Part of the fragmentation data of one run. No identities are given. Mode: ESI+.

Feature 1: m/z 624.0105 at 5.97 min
622.0286=1000, 540.0087=146, 477.9890=64, 558.0156=48, 475.9962=45, 415.9748=29, 478.9953=29, 125.9919=29, 541.0167=23, 455.9880=22, 333.9471=21

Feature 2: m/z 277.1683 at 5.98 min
149.0211=1000, 150.0255=307, 234.1188=307, 107.0212=221, 175.0781=221, 104.0447=210, 125.1001=206, 142.9551=206, 150.0430=206, 197.0829=206, 174.9623=202, 172.1226=199, 243.2150=199, 186.0107=195, 192.1438=195, 205.0159=195, 211.0794=195, 98.9800=191, 162.9650=191, 163.1087=191, 151.0367=187, 151.0706=187, 154.8734=187, 174.9044=187, 208.0768=187, 241.0119=187, 185.0529=184, 173.9503=180

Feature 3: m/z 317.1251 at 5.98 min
245.0777=1000, 233.1103=888, 147.0046=764, 98.9766=730, 95.0895=697, 171.0415=663, 251.1969=618, 131.0023=607, 202.8775=607, 261.1909=607, 109.0386=596, 183.0474=596, 217.0320=596, 298.0687=596, 147.0914=584, 204.1115=584, 215.0883=584, 261.1410=584, 211.0332=573, 263.1002=573, 308.1850=573, 172.0083=562, 129.0274=551, 151.1443=551, 204.0575=551, 161.0237=539, 243.2181=539, 262.0948=539

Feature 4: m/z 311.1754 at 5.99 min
149.0237=1000, 209.1191=425, 150.0292=184, 153.0597=147, 163.1115=135, 237.1082=129, 193.0868=125, 181.0431=105, 203.0663=93, 238.1064=87, 135.0445=80, 153.0253=77, 142.0085=75, 167.1061=75, 255.1338=75, 213.0225=73, 158.0998=72, 125.0196=71, 181.0137=71, 210.1168=71, 158.9812=69, 111.0418=68, 176.0846=68, 191.0974=68, 309.1688=68, 123.0864=67, 156.9616=67, 98.9764=65

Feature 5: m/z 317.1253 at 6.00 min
261.0758=1000, 245.0775=812, 251.1196=656, 243.0785=533, 136.1226=500, 215.1033=492, 98.9763=484, 168.9957=484, 217.0701=484, 258.9365=467, 229.0150=459, 253.1928=459, 271.1145=459, 205.0292=451, 233.0997=451, 98.9937=443, 226.9601=435, 297.0945=426, 97.0641=418, 107.0809=418, 262.1592=418, 113.0578=410, 159.1015=410, 197.0844=410, 142.0133=394, 189.9861=394, 192.8861=394, 104.9901=385

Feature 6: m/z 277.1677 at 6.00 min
149.0245=1000, 121.0245=126, 121.0395=122, 175.0780=122, 150.0268=119, 215.0930=113, 197.0847=108, 251.1224=105, 122.0407=97, 100.0313=94, 215.0590=94, 193.0575=91, 197.9873=83, 233.1170=83, 228.1540=80, 226.0951=78, 219.0081=77, 156.9019=75, 221.1136=75, 98.9621=74, 183.1200=74, 197.0483=74, 111.0894=72, 149.9925=72, 160.9985=72, 191.9647=72, 218.9051=72, 203.1013=71

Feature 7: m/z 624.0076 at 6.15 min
622.0274=1000, 540.0040=107, 477.9854=52, 541.0045=40, 558.0133=40, 455.9904=31, 393.9735=28, 413.9723=27, 415.9727=22, 475.9939=22

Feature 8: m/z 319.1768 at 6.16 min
261.1449=1000, 203.1032=310, 201.0121=301, 183.0391=292, 147.0984=264, 208.0679=255, 171.0049=250, 238.9225=241, 97.0601=232, 105.9499=227, 119.0643=227, 149.0124=227, 124.0390=222, 138.0620=222, 158.0471=222, 173.1230=218, 208.9955=218, 265.2233=218, 290.1633=218, 139.0194=208, 151.1074=208, 178.0585=208, 262.1428=208, 274.9722=208, 163.1197=204, 174.9121=204, 275.9818=204, 294.0787=204

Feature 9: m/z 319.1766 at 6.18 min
261.1431=1000, 262.1467=563, 276.9873=550, 191.0687=484, 206.9309=470, 259.1124=377, 289.0603=371, 175.9975=364, 140.9748=351, 203.1069=351, 254.0288=351, 300.1666=345, 174.9065=338, 217.0788=338, 223.1029=331, 178.9540=325, 275.1601=325, 152.0450=311, 177.0835=311, 181.0832=311, 214.9744=311, 300.8319=311, 156.8993=305, 219.1169=305, 133.0290=291, 90.9222=285, 183.0850=285, 189.1345=285

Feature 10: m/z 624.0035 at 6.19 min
622.0297=1000, 540.0089=107, 558.0131=47, 393.9758=47, 475.9969=47, 477.9884=43, 541.0104=36, 455.9905=35, 373.9626=21

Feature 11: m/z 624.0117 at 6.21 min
622.0297=1000, 540.0054=109, 477.9895=57, 558.0154=32, 393.9696=31, 455.9846=30, 475.9929=27

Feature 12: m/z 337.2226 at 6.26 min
129.0485=1000, 215.0978=804, 248.9612=598, 249.0773=598, 153.1238=588, 127.0428=557, 257.1234=557, 253.1107=547, 256.9621=547, 335.1129=547, 327.8683=526, 197.0877=516, 197.8895=516, 223.1209=516, 295.1305=516, 251.1254=505, 270.7350=505, 98.9729=495, 153.0869=495, 171.9792=495, 299.1032=495, 335.1660=495, 138.9610=484, 195.1020=484, 225.0200=484, 232.9732=484, 145.1084=474, 225.1066=474

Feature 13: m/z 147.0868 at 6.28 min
132.0692=1000, 131.0608=544, 119.0594=96, 133.0729=65, 92.0484=20, 104.0503=20

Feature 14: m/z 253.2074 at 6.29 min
141.0908=1000, 197.1516=194, 142.9562=174, 253.2109=142, 127.0736=137, 169.1170=130, 114.9475=124, 111.0811=122, 193.0464=107, 167.1422=104, 170.9272=100, 113.0649=99, 50.9150=95, 95.0840=94, 140.8923=94, 191.0319=94, 107.0804=92, 149.9725=92, 191.9841=92, 220.9252=90, 125.1024=89, 140.9287=87, 165.9770=87, 99.0411=85, 129.0771=85, 212.1209=82, 105.0656=80, 153.0980=80

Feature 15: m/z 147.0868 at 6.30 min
132.0686=1000, 131.0604=443, 133.0714=108, 119.0608=91, 104.0498=35

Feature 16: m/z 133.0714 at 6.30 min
92.0496=1000, 131.0597=724, 104.9576=477, 75.9126=459, 91.0456=422, 106.0606=385, 93.0547=376, 120.0933=376, 115.0521=367, 118.0473=358, 104.0489=339, 121.9353=293, 91.9911=248

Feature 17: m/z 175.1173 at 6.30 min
132.0684=1000, 131.0617=390, 145.0760=215, 146.0874=142, 133.0731=119, 98.9742=89, 147.0854=74, 119.0583=70, 59.0407=65, 160.1042=57, 106.9452=43, 110.0210=41, 79.0353=40, 108.8477=40, 92.0600=38, 131.8500=36, 134.0806=36, 116.9808=35, 135.1199=35, 90.0106=34, 62.9308=34, 85.1076=34, 127.8532=34, 157.0758=34, 85.8689=33, 113.9010=33, 173.1233=33, 104.0498=32

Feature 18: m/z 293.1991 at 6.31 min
167.9169=1000, 248.1207=677, 168.9251=539, 291.1925=477, 253.1328=469, 291.1612=469, 137.0671=415, 96.0870=408, 98.9736=408, 175.0755=408, 252.9873=408, 191.9097=400, 130.0233=392, 140.0508=392, 209.0965=392, 247.1728=392, 174.9177=385, 157.0141=377, 160.0859=377, 194.9048=377, 166.0359=369, 165.0943=354, 189.0308=354, 207.1915=354, 101.0183=339, 205.1337=339, 288.1484=339, 233.1493=331

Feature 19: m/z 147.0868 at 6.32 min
132.0684=1000, 131.0611=374, 119.0600=115, 133.0705=69, 92.0534=37, 145.0721=24, 118.0527=23, 134.0707=20

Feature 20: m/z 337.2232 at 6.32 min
127.0390=1000, 274.9698=837, 193.9010=631, 320.2505=631, 167.0264=619, 268.8991=598, 215.1028=587, 159.0765=565, 217.0144=565, 175.1465=554, 287.2039=554, 320.0228=544, 184.9842=533, 185.0519=533, 277.1676=533, 238.8803=522, 247.1008=522, 292.9875=522, 215.0561=511, 213.0283=500, 252.9050=500, 180.0998=489, 228.8845=489, 251.1087=489, 319.2481=489, 112.0894=468, 191.0621=468, 253.1575=468

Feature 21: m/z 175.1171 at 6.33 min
132.0686=1000, 131.0611=290, 145.0782=152, 119.0608=113, 133.0714=79, 159.0960=63, 146.0871=57, 158.0873=49, 134.0750=43, 104.0506=41, 98.9696=40, 105.0563=30, 104.0711=29, 169.0164=28, 159.0288=24, 173.1124=24, 66.0836=24, 93.0489=23, 92.0445=23, 111.0978=23, 91.0522=22, 121.1000=22, 157.0588=22, 63.0270=22, 149.9317=22, 167.0367=22

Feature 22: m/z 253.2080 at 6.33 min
141.0909=1000, 142.0945=370, 127.0753=352, 153.1269=307, 132.9548=302, 113.0574=240, 93.0681=151, 114.9469=139, 109.1010=135, 135.1200=129, 153.0968=126, 142.9588=119, 107.0850=116, 167.1122=116, 197.1514=116, 131.9479=109, 157.1286=104, 169.1273=96, 155.1046=91, 143.0318=87, 149.9560=87, 129.0940=85, 61.9236=84, 115.8577=84, 163.9515=84, 175.0991=84, 105.0684=81, 109.0679=81

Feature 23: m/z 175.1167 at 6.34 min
132.0688=1000, 131.0615=155, 145.0769=145, 133.0731=71, 146.0827=55, 159.0896=43, 98.9738=36, 119.0601=28, 143.0795=22, 133.9620=21, 130.0210=21

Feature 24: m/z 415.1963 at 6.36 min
119.0863=1000, 135.0824=323, 107.0851=197, 182.9076=181, 355.1675=159, 330.9541=153, 117.0689=151, 297.0741=148, 147.1015=145, 318.2786=145, 136.0879=142, 118.9454=140, 216.9442=134, 249.1835=134, 412.2893=134, 91.0514=131, 100.9683=131, 255.9247=131, 396.0074=131, 225.0379=129, 390.9898=129, 158.9085=123, 265.9432=123, 120.0913=121, 259.0774=115, 104.9922=112, 193.1541=112, 258.9494=112

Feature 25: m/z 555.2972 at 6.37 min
141.1135=1000, 322.1777=177, 273.9938=172, 399.4736=172, 119.0851=163, 456.2420=161, 346.8965=155, 197.1181=150, 327.1557=150, 247.1196=144, 331.1495=144, 402.0971=144, 112.0897=141, 113.0748=141, 243.0042=141, 417.1002=141, 377.1708=139, 143.1299=136, 202.9937=136, 211.0666=136, 240.2500=136, 140.1379=133, 457.3439=133, 499.2942=133, 505.0024=133, 133.0648=127, 493.1324=127, 171.0780=125

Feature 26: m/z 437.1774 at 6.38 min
303.1306=1000, 318.9984=802, 219.8825=681, 99.0786=671, 158.0594=615, 304.9741=582, 222.0670=571, 133.0746=561, 255.0785=549, 305.1199=549, 339.0551=549, 420.2607=549, 179.1000=538, 200.0320=538, 398.1501=538, 140.0479=528, 381.2009=528, 249.8964=516, 381.0223=506, 224.9449=495, 402.8141=495, 329.1325=484, 421.3539=484, 171.0256=473, 275.0046=473, 367.1612=473, 92.1054=462, 167.0723=462

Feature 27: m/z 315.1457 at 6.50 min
256.9660=1000, 203.1044=859, 163.0387=765, 115.0647=694, 213.0225=694, 268.0162=694, 210.9870=647, 168.0277=635, 313.2291=623, 176.9381=612, 180.0438=600, 249.0082=576, 259.0070=576, 239.0310=565, 125.1002=553, 131.0980=553, 240.1822=553, 269.1866=553, 160.0487=541, 214.9833=541, 150.0121=517, 249.9285=517, 86.0422=506, 179.9318=506, 250.9072=506, 261.1042=506, 175.1649=482, 181.0022=482

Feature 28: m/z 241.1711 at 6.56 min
98.9749=1000, 158.9936=192, 147.0889=152, 100.9682=143, 176.0159=124, 134.9927=119, 116.9841=110, 121.0671=110, 186.8768=110, 158.9284=108, 219.0344=108, 145.0508=105, 140.0007=103, 127.0767=101, 167.1060=101, 211.1255=101, 158.0197=98, 179.9689=98, 101.9498=96, 128.9595=96, 200.1364=96, 217.9967=96, 145.1059=94, 210.9175=94, 157.8872=91, 177.0702=91, 200.0070=91, 224.1301=87

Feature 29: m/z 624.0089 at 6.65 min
622.0281=1000, 540.0081=113, 558.0143=61, 477.9861=58, 455.9829=46, 457.9828=35, 475.9930=33, 393.9689=29, 331.9558=28, 415.9767=26, 354.9446=23, 478.9844=22, 289.9425=21

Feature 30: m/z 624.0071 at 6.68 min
622.0287=1000, 540.0100=128, 477.9924=68, 475.9960=44, 331.9529=44, 558.0161=37, 393.9715=29, 541.0028=26, 455.9933=24, 311.9513=24, 413.9796=23

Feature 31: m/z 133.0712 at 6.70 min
92.0474=1000, 131.0621=665, 91.0436=358, 86.0292=313, 91.9243=279, 49.9700=263, 120.9381=235, 118.0526=223, 119.0495=196, 93.0431=173, 115.9561=157, 112.9881=151, 118.9193=140, 123.9439=128, 116.0611=112

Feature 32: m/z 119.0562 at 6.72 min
119.0600=1000, 92.0476=203, 104.9962=88, 93.0527=84, 69.0852=43

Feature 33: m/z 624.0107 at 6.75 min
622.0280=1000, 540.0040=109, 477.9912=71, 558.0210=34, 393.9724=30, 455.9893=21

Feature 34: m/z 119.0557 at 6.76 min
105.8825=1000, 107.0789=983, 92.0488=867, 97.9872=766, 91.1139=733, 99.8762=683, 93.0508=650, 106.0642=600

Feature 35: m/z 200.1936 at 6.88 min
98.9747=1000, 183.0878=238, 122.9453=221, 157.9724=219, 176.9805=189, 198.1330=135, 119.9670=133, 139.0079=124, 100.9569=121, 114.9498=121, 160.0210=117, 185.1548=117, 173.1097=114, 167.0419=112, 184.0956=107, 98.9987=105, 158.9637=105, 131.9510=103, 99.9747=98, 130.0800=98, 155.0566=98, 158.0924=98, 65.0755=96, 133.0727=91, 193.0105=91, 131.0639=89, 194.8854=89, 102.9644=86

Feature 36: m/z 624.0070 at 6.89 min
622.0281=1000, 540.0092=186, 558.0156=52, 475.9940=51, 477.9962=42, 393.9655=42, 413.9770=40, 541.0184=40, 455.9971=38, 351.9547=32, 329.9576=31, 248.9173=27, 274.9374=24, 415.9719=24

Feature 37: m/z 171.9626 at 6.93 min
132.0679=1000, 131.0588=279, 157.0699=198, 158.0850=116, 115.9670=86, 133.0728=75, 131.0847=72, 145.0763=72, 94.9733=70, 112.0748=68, 113.1362=68, 119.0539=63, 116.0034=58, 132.9673=51, 142.9511=51, 95.0800=46, 111.0833=42, 154.1764=42, 143.9109=40, 147.1905=39

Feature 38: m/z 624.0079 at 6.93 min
622.0293=1000, 540.0097=212, 477.9908=92, 558.0189=63, 393.9705=44, 475.9969=37, 457.9679=34, 455.9785=33, 478.9819=32, 391.9780=24, 541.0219=22, 351.9761=21, 413.9767=20, 414.9521=20

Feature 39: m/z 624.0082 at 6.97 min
622.0277=1000, 540.0054=124, 477.9869=72, 558.0154=60, 393.9712=41, 541.0203=34, 331.9547=28, 455.9949=28, 622.1407=24, 289.9416=23, 351.9537=22

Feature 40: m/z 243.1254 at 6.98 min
98.9748=1000, 97.9951=177, 100.0054=174, 154.0627=168, 158.9937=165, 99.9788=159, 184.9762=150, 111.0852=147, 171.0806=141, 216.1277=138, 182.9938=135, 102.9684=129, 134.9997=129, 147.0872=129, 167.0701=129, 172.9768=126, 167.9346=123, 166.0615=120, 82.1109=117, 219.0905=117, 195.1297=114, 223.9890=111, 237.9622=111, 109.1487=108, 135.0505=108, 140.0084=105, 174.9571=105, 140.9512=99

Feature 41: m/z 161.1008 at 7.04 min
132.0681=1000, 146.0856=615, 131.0617=324, 116.9864=194, 133.0708=194, 117.0724=137, 145.0769=130, 145.0318=121, 135.0875=118, 142.0441=116, 103.9535=113, 47.9866=111, 98.9700=106, 102.9946=106, 119.0600=104, 130.0640=104, 147.0842=99, 118.9649=95, 50.9064=78, 91.0532=78, 105.0758=78, 159.1041=76, 122.0781=59

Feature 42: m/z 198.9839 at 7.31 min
98.9744=1000, 128.0306=146, 167.0646=141, 116.9851=128, 99.9720=118, 157.0684=116, 126.9640=114, 161.1293=114, 172.9947=114, 191.0424=111, 138.9981=109, 156.0880=109, 107.0457=107, 182.9636=107, 134.9555=102, 170.0932=102, 182.0609=102, 155.0438=95, 173.9953=95, 174.9882=95, 157.9744=93, 111.9544=91, 171.1114=91, 186.9526=91, 132.9600=88, 140.9556=88, 149.0560=88, 182.0824=88

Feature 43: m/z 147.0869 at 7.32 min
132.0687=1000, 131.0602=450, 119.0592=139, 133.0715=69, 145.0696=30, 104.0488=29

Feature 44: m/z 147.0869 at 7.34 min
132.0682=1000, 131.0604=514, 119.0597=186, 133.0706=153, 104.0503=24

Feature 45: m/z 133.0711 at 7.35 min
92.0483=1000, 118.0556=699, 119.0537=672, 131.0628=610, 117.0529=487, 104.0489=469, 63.9381=416, 127.9385=407, 120.8746=363, 93.0564=345, 113.8988=327, 118.0275=327, 103.9534=283

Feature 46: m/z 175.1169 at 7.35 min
132.0680=1000, 131.0603=256, 145.0758=180, 133.0723=165, 146.0818=95, 119.0608=91, 104.0488=59, 173.1073=49, 98.9764=47, 159.0899=44, 106.8793=33, 88.9757=31, 143.0721=31, 91.0360=30, 47.0734=29, 141.9776=28, 105.1205=28, 92.9012=27, 68.9678=26, 86.8686=25, 115.0158=25, 102.0000=24, 148.0939=24, 144.0132=24, 154.8559=24, 70.8786=23, 92.0460=23, 134.9072=23

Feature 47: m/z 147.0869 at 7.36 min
132.0686=1000, 131.0608=548, 119.0598=136, 104.0460=74, 133.0704=67, 92.0468=33

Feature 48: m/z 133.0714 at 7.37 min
131.0605=1000, 92.0491=909, 106.0647=371, 50.0023=364, 117.0659=343, 118.0523=336, 91.0398=294, 93.0489=266, 120.9731=182

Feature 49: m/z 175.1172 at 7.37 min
132.0682=1000, 131.0614=238, 145.0772=148, 133.0700=140, 159.0930=60, 146.0806=39, 119.0626=34, 120.0606=30, 160.0970=30, 105.0513=29, 46.9929=26, 92.0444=26, 131.8459=25, 66.9807=24, 132.9442=23, 150.0120=23, 123.9993=22, 98.9721=22, 104.0468=21, 109.9771=21, 130.9796=21

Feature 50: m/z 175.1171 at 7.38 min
132.0687=1000, 131.0603=312, 133.0730=104, 145.0789=97, 146.0880=67, 104.0496=37, 160.0940=32, 119.0616=27, 98.9749=26, 76.9122=25, 120.0606=24, 147.0892=23, 134.0761=23, 129.0387=22, 91.0392=21, 94.9016=21, 161.0818=20

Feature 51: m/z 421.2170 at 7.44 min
321.1456=1000, 221.0553=237, 222.0699=187, 184.8844=168, 356.9915=168, 109.1072=162, 191.1420=157, 242.1929=157, 160.9381=154, 146.9839=151, 353.1731=149, 201.0295=146, 147.0168=143, 204.0720=141, 303.0438=141, 173.0198=138, 269.1538=138, 272.9746=135, 218.8759=132, 271.1149=130, 145.0774=127, 203.0485=127, 295.0965=127, 300.9048=127, 382.1968=127, 166.0181=124, 190.9908=124, 207.0657=124

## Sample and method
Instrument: impact
Method: injection 10 uL
Material: sea spray aerosol
Extract: aerosol headspace collection
Project: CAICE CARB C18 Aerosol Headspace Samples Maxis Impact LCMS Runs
